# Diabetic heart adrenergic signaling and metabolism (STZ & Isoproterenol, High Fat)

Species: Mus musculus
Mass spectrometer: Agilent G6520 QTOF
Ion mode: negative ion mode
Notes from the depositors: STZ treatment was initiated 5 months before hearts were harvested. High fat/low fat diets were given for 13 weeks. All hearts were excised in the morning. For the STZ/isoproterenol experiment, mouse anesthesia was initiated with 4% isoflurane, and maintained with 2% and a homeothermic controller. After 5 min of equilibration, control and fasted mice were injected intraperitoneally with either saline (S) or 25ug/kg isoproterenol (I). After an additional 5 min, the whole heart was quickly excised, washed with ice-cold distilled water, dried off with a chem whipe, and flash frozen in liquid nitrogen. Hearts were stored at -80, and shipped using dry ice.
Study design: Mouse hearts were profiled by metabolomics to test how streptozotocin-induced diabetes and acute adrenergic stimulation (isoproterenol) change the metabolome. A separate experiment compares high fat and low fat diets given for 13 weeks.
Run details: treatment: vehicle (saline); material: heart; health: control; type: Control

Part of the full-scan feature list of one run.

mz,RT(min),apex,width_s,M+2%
418.284,3.31,1.1e3,10,-
590.425,3.33,2.7e3,16,17
176.037,3.33,1.2e3,63,-
107.031,3.33,8.4e2,20,-
152.028,3.35,2.6e3,13,-
434.222,3.35,2.4e3,10,-
843.489,3.35,2.2e3,19,-
813.489,3.35,1.1e3,38,-
603.429,3.36,1.5e3,16,-
554.313,3.36,1.1e3,28,-
116.962,3.36,8.6e2,29,-
912.528,3.38,1.6e3,19,-
869.505,3.38,1.5e3,31,-
560.413,3.38,1.4e3,13,-
253.081,3.38,1.2e3,8,-
260.059,3.38,8.8e2,41,-
355.102,3.38,8.5e2,8,-
289.050,3.40,1.2e3,12,-
443.255,3.40,1.2e3,11,-
658.553,3.40,9.2e2,20,-
683.560,3.40,8.4e2,19,-
227.188,3.40,8.2e2,23,-
794.487,3.41,3.9e3,10,-
836.515,3.41,1.5e3,20,-
762.486,3.41,1.3e3,27,-
474.343,3.41,1.1e3,10,-
275.156,3.43,3.2e3,13,-
258.064,3.43,1.5e3,17,-
445.351,3.43,1.5e3,30,-
271.090,3.43,1.4e3,56,-
323.154,3.43,1.3e3,12,-
307.148,3.43,1.1e3,14,-
492.325,3.43,1.1e3,21,-
242.067,3.45,4.4e3,38,-
143.034,3.45,1.5e3,27,-
914.519,3.45,1.1e3,33,-
574.430,3.46,4.4e3,14,16
151.053,3.46,2.8e3,55,-
605.441,3.46,2.6e3,9,-
836.505,3.46,1.1e3,16,-
